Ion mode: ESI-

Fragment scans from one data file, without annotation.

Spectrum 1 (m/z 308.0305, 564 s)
116.972 | 100; 141.017 | 6

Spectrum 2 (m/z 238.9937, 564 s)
172.081 | 100; 184.081 | 77; 218.069 | 55; 140.091 | 27; 171.077 | 25; 183.077 | 8; 139.088 | 6; 75.028 | 5

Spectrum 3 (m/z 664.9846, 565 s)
303.233 | 100; 196.038 | 18; 500.277 | 10; 259.243 | 9; 214.049 | 5

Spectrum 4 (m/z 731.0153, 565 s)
517.389 | 100; 499.379 | 9

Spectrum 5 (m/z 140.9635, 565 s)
135.031 | 100; 92.025 | 58

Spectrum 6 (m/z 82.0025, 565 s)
79.957 | 100

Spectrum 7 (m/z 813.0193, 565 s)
313.053 | 100; 295.042 | 6; 314.055 | 3

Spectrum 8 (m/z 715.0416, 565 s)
213.186 | 100; 438.262 | 73; 224.069 | 8

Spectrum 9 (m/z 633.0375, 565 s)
510.810 | 100; 493.116 | 94; 405.137 | 33; 449.126 | 28; 475.105 | 27; 387.126 | 24; 431.116 | 21; 78.959 | 20; 361.147 | 17; 492.800 | 15; 434.808 | 12; 357.030 | 11; 403.121 | 11; 492.951 | 11; 435.111 | 10; 394.840 | 10; 345.116 | 8; 389.106 | 8

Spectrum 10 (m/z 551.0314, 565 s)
127.001 | 100; 141.017 | 94; 209.004 | 11; 223.020 | 8

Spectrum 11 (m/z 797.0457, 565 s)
96.960 | 100; 526.248 | 47; 446.291 | 42; 75.009 | 4; 113.024 | 3

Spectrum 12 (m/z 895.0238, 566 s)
545.420 | 100; 527.410 | 6; 449.363 | 4; 545.350 | 4
